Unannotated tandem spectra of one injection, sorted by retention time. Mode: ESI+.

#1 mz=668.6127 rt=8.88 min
mz,intensity
339.2895,11
369.3384,14
633.5797,100

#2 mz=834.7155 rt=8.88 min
mz,intensity
184.0729,15
221.0848,14
281.0531,17
282.0555,9
283.0520,9
355.0704,34
356.0730,25
357.0665,27
505.0995,11
521.4561,17
537.4594,21
561.4529,19
589.4777,11
617.5115,11
774.5930,11
775.5461,9
817.7012,8
834.7061,100

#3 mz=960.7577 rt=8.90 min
mz,intensity
309.2216,1
337.2729,1
597.4746,1
599.5025,11
621.4894,2
623.5029,4
625.5131,3
643.4886,1
645.4911,2
873.7237,1
878.6776,2
925.7275,24
960.7621,100

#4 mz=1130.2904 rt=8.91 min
mz,intensity
266.9985,1
281.0521,3
297.0837,1
341.0193,4
355.0712,10
371.1015,17
429.0912,7
445.1227,10
503.1134,2
519.1392,2
1130.2968,100

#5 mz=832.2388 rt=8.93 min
mz,intensity
147.0665,2
207.0334,2
221.0853,7
266.9991,2
281.0524,12
341.0186,5
355.0717,36
400.9861,2
415.0380,4
429.0897,7
503.1069,7
577.1265,3
815.2170,2
832.2405,100

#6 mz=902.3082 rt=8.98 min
mz,intensity
59.0671,2
88.0777,7
88.1138,25
309.2191,3
337.2651,3
575.5048,12
575.5247,2
576.5054,4
599.4816,4
621.4783,8
629.4834,6
631.5318,5
843.6146,10
866.7320,18
867.7003,4
867.7397,6
867.7701,3
902.3101,100

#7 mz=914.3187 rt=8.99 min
mz,intensity
100.1128,8
575.5106,9
576.5071,10
597.4900,12
598.4960,6
599.5080,8
601.5154,9
876.9515,4
877.7187,5
878.6927,6
878.7306,28
879.7431,100
914.3208,47

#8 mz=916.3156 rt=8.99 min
mz,intensity
597.4983,6
598.4908,11
599.5071,6
600.5032,7
602.5188,6
853.7205,8
862.7277,7
880.7444,100
881.7446,23
916.3202,20

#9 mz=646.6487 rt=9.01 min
mz,intensity
147.1155,2
161.1316,2
264.2674,8
266.2833,2
277.2167,2
278.2172,2
278.2845,28
292.2996,2
296.2945,4
367.3371,3
368.3422,4
369.3524,25
370.3547,37
616.6391,3
628.6353,9
646.6467,100

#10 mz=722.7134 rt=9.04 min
mz,intensity
59.0636,21
369.3506,9
423.3459,14
425.3634,40
437.3592,6
449.3626,19
451.3784,8
463.3785,18
477.3903,6
547.4772,7
561.4888,16
575.5009,21
589.5147,6
607.5657,16
623.6467,9
687.6145,5
704.6838,9
722.7100,100

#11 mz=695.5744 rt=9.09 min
mz,intensity
327.2284,5
369.3522,36
580.5369,84
695.5692,100

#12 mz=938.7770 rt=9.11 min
mz,intensity
575.5001,14
577.5109,5
601.5169,46
603.5311,8
621.4865,9
623.4995,8
647.5013,6
903.7419,100
938.7742,96

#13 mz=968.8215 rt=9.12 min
mz,intensity
100.1120,4
184.0747,1
575.5071,2
589.4977,1
603.5380,1
613.4858,1
663.5047,1
869.7161,2
905.7500,1
933.7567,1
933.7687,1
950.7977,1
968.8268,100

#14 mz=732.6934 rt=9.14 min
mz,intensity
88.1132,19
161.1389,2
184.0732,14
217.1942,2
369.3424,4
369.3569,6
370.3523,26
371.3428,2
371.3644,10
393.3615,2
463.4023,6
672.5665,2
672.5877,7
697.5933,8
697.6168,4
715.5754,3
715.6340,2
732.7006,100

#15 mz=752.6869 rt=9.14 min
mz,intensity
59.0640,34
60.0651,4
88.0778,35
88.1134,100
361.2702,8
365.1561,16
366.1516,13
369.3556,21
383.1746,8
392.2817,35
523.4615,14
523.4848,9
661.6485,7

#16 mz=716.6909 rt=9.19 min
mz,intensity
59.0630,26
575.5117,2
716.6907,100

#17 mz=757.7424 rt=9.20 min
mz,intensity
83.0874,3
100.1135,45
337.2411,2
338.2440,2
697.5889,8
757.7439,100

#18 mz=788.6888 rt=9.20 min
mz,intensity
100.1125,7
184.0730,17
185.0746,2
186.0780,2
367.3345,1
467.4013,2
514.3907,1
544.4335,1
577.5056,1
602.5170,1
603.5306,1
687.5496,3
687.5714,1
770.6827,1
770.7203,1
771.6166,1
771.6476,1
788.6830,100

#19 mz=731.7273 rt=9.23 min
mz,intensity
74.0592,2
74.0989,15
88.1127,2
184.0744,18
237.2473,1
264.2653,3
265.2707,4
303.2576,10
354.3311,2
369.3496,6
370.3649,13
475.4498,4
629.5466,1
642.6300,7
671.5721,3
671.6005,18
729.3796,4
731.7278,100

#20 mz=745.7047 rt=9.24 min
mz,intensity
88.0770,21
88.1144,18
184.0742,3
337.2776,2
369.3489,1
383.3730,1
573.4775,1
604.5479,3
646.6076,2
679.6117,1
687.5669,15
687.6093,1
745.7136,100

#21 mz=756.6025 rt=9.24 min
mz,intensity
184.0730,4
337.2403,20
369.3462,2
696.5878,33
756.6036,100

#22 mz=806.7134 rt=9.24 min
mz,intensity
88.0783,7
88.1144,22
184.0742,31
343.2555,9
495.4447,35
519.4337,7
521.4518,8
533.4166,5
547.4717,5
549.4848,24
575.5021,100
577.5189,33
589.4778,6
603.5338,19
623.5038,5
702.5991,27
747.4772,8
789.6639,10

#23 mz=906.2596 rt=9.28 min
mz,intensity
147.0658,1
207.0314,2
221.0834,5
266.9987,1
281.0501,6
295.1028,2
341.0176,8
355.0698,16
400.9836,1
415.0347,1
429.0882,23
503.1078,2
889.2327,1
906.2581,100

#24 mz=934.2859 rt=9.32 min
mz,intensity
59.0654,2
88.1136,3
100.1144,1
580.5314,1
600.5033,1
607.5501,1
622.4730,1
622.5021,1
624.4905,1
632.5085,1
634.4932,1
844.6606,1
895.7055,1
904.0569,2
904.1758,2
916.8030,1
917.7050,2
934.2910,100

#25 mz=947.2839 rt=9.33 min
mz,intensity
59.0639,6
100.1132,1
647.4976,1
663.4873,1
845.7315,1
883.7847,2
943.7246,1
947.2852,100

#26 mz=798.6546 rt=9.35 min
mz,intensity
149.0212,4
161.1306,3
184.0735,4
391.2832,8
499.3788,4
501.3878,5
501.4095,2
520.5118,2
525.3887,13
527.4044,5
575.5020,27
577.5128,6
713.5730,4
713.5936,3
738.4352,2
738.5345,3
780.5430,11
798.6512,100

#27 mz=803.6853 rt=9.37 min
mz,intensity
59.0634,5
184.0729,3
219.1740,2
413.2654,12
473.3368,2
506.4248,2
600.5137,1
686.6069,1
718.6072,11
743.4554,6
743.4850,2
743.6188,4
750.4686,2
767.6067,1
785.5629,1
785.7489,8
785.7866,2
803.6810,100

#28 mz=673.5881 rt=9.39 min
mz,intensity
135.1160,5
147.1148,6
161.1358,6
203.1761,5
305.2439,14
367.3399,15
369.3503,100
370.3639,7
613.3949,7
673.5917,68

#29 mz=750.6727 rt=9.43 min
mz,intensity
88.1128,8
451.3791,6
453.3939,4
477.3998,8
479.4106,4
491.4007,2
493.4242,5
505.4247,3
521.4585,2
535.4807,1
549.4859,33
561.4844,2
563.5073,3
577.5217,3
715.6151,3
750.6615,100

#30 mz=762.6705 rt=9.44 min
mz,intensity
100.1158,19
184.0740,81
369.3520,40
463.3762,38
465.3908,24
467.4056,17
489.3898,75
495.4399,76
517.4225,21
521.4611,23
523.4749,19
545.4482,13
549.4887,34
551.4916,23
551.5149,27
575.5006,41
577.5186,100
603.5312,34

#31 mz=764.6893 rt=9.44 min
mz,intensity
102.1287,5
465.3951,34
467.4100,18
491.4031,7
493.4223,100
519.4414,41
521.4562,38
547.4714,77
549.4777,5
575.4999,24
579.5332,38

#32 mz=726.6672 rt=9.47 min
mz,intensity
88.1127,5
439.3781,4
453.3919,9
467.4110,19
481.4266,22
495.4456,5
509.4553,28
523.4769,5
537.4896,6
543.5063,1
611.5413,1
726.6663,100

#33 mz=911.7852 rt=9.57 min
mz,intensity
88.1140,4
575.5038,14
576.5056,16
599.5012,43
600.5059,89
601.5145,44
602.5227,100
614.4812,4
616.5002,5
623.5085,6
624.5124,16
626.5198,4
795.6505,4
876.7252,6
894.7234,50

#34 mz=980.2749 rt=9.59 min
mz,intensity
147.0654,1
207.0320,1
221.0843,4
266.9973,1
281.0508,10
295.1010,1
326.9660,1
341.0183,4
355.0701,9
369.1229,1
415.0360,2
429.0888,13
503.1063,10
963.2673,1
963.7192,1
980.2786,100

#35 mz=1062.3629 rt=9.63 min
mz,intensity
55.0622,44
100.1133,100
100.1293,23

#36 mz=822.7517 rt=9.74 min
mz,intensity
74.0987,3
83.0876,1
100.1134,17
544.4538,1
787.6620,1
805.7879,2
820.0989,1
822.7501,100

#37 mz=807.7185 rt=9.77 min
mz,intensity
59.0630,11
184.0704,6
185.0864,2
491.3953,1
507.4431,1
509.4449,2
510.4425,1
527.4019,1
533.4446,1
534.4639,1
549.4803,1
562.4700,2
578.5145,1
624.5703,1
748.5029,1
748.5511,2
772.6174,1
807.7166,100

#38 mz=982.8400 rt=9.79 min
mz,intensity
88.1141,4
897.6854,6
897.7062,5
899.6982,6
900.7089,87
924.6873,7
924.7161,12
965.7445,5
982.8282,100

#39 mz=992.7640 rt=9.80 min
mz,intensity
116.1461,6
203.1875,2
269.2240,2
287.2302,2
385.2713,2
493.4248,1
499.3949,1
598.4838,1
599.5096,1
600.5239,4
625.4983,2
629.5554,1
647.4976,13
671.5049,14
689.5026,1
933.6923,3
975.6306,3
992.7662,100

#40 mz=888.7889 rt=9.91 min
mz,intensity
575.5035,5
577.5189,100
615.4949,5
871.7394,17

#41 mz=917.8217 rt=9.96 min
mz,intensity
88.1137,15
102.1272,7
599.5072,5
601.5211,12
602.5167,9
603.5374,23
604.5378,67
605.5438,100
606.5443,89
616.5051,8
617.5075,12
618.5145,14
637.4152,7
661.4073,7
663.4301,5
857.6884,5
875.7206,6
900.7659,41

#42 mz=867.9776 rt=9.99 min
mz,intensity
88.1145,40
89.1181,18
116.1442,100
117.1481,17
550.4845,9
575.5067,13
578.5284,6
579.5272,42
580.5116,15
580.5373,54
593.5094,13
594.4999,15
832.6937,12
850.7166,23
850.7564,22
850.7847,16

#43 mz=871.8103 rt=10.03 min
mz,intensity
313.2736,9
549.4867,29
550.4913,48
571.4722,12
572.4745,24
573.4875,31
574.4899,59
575.5028,55
576.5054,100
577.5168,17
578.5202,31
597.4872,39
598.4901,86
599.5031,12
600.5046,23
626.5214,9
836.7204,12
854.7306,87

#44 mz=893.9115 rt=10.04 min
mz,intensity
88.0780,18
88.1135,100
89.1155,23
116.1450,68
117.1448,22
550.4957,27
573.4815,27
576.5041,52
577.5223,17
578.5078,26
579.5244,22
594.5027,24
602.5189,18
606.5528,18
828.6658,43
828.6940,20
858.7041,21
876.7766,41

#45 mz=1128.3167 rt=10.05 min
mz,intensity
207.0320,1
221.0844,4
266.9978,1
281.0532,5
295.1039,2
341.0183,3
355.0692,13
369.1201,1
415.0418,1
429.0871,14
503.1105,4
577.1307,1
651.1476,1
1111.2911,4
1128.3163,100

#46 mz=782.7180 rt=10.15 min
mz,intensity
184.0740,18
481.4298,12
495.4422,15
509.4579,54
523.4726,32
537.4855,31
551.5023,7
565.5197,14
579.5308,7
782.7249,100

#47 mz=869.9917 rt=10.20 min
mz,intensity
88.1129,50
113.1031,100
237.2448,31
265.2750,66
572.5758,64

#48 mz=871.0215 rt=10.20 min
mz,intensity
233.1894,30
261.2238,14
313.2715,10
339.2977,14
547.4735,25
549.4873,60
551.4960,18
571.4725,27
573.4866,100
575.5019,98
577.5120,25
597.4776,74
599.4952,64
603.5082,11
603.5417,32
853.7051,15
853.7343,83
853.7846,9

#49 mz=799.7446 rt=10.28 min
mz,intensity
184.0738,6
495.4420,4
496.4445,7
497.4452,7
498.4433,4
498.4623,2
523.4921,2
524.4734,14
525.4764,32
526.4809,13
526.4943,7
551.4881,5
552.5078,9
553.5105,15
554.5102,9
581.5378,5
582.5603,2
799.7458,100

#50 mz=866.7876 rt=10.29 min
mz,intensity
88.0737,16
88.1146,100
578.5316,22

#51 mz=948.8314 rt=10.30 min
mz,intensity
269.2256,4
287.2361,4
311.2403,6
341.3065,9
601.5178,7
603.5342,100
627.5347,48
647.4990,29
649.5211,18
651.5327,16
931.7731,23

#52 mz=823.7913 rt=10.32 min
mz,intensity
521.4528,6
522.4582,9
523.4733,35
524.4764,60
549.4868,50
550.4917,100
551.5036,17
552.5083,36
577.5204,19
578.5255,47
606.5593,4

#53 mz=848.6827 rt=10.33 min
mz,intensity
547.4730,4
549.4885,43
551.5034,66
575.5027,100
577.5193,28
603.5352,14

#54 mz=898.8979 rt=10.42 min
mz,intensity
287.2346,4
313.2762,6
339.2927,6
551.5062,22
575.5013,12
577.5193,59
597.4873,10
599.5030,86
601.5178,100
603.5350,20
625.5186,30
863.7478,8
881.7562,48

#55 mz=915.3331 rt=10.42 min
mz,intensity
609.8676,4
610.8717,36
611.8778,44
612.8777,27
613.8875,10
896.8704,5
915.3317,100

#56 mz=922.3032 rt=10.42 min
mz,intensity
102.1315,1
601.5087,2
611.8693,1
612.8954,1
613.8829,1
614.8954,1
615.9128,2
616.8905,1
633.8527,2
634.8485,3
922.2982,100

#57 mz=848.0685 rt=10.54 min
mz,intensity
549.4904,33
550.5331,82
551.5104,82
574.4929,33
575.4953,100

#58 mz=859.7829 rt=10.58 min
mz,intensity
265.2645,3
369.3540,3
529.5165,3
562.5311,3
575.4882,5
575.5083,7
577.5206,52
579.5152,9
579.5394,14
603.5386,21
603.5632,7
605.5491,6
859.7762,100

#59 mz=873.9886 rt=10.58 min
mz,intensity
552.4802,16
573.4818,19
574.4853,32
574.5081,8
574.5972,12
575.4999,62
576.5081,100
576.5532,8
577.5347,11
578.5148,23
599.5049,70
600.5090,99
602.5188,11
758.5699,9
856.7568,36
856.7943,10
856.8500,7
870.9546,7

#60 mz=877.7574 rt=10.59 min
mz,intensity
575.5055,19
576.5089,33
577.5206,58
578.5235,100
579.5359,16
580.5398,30
603.5374,43
604.5397,86
606.5563,4
860.7779,6

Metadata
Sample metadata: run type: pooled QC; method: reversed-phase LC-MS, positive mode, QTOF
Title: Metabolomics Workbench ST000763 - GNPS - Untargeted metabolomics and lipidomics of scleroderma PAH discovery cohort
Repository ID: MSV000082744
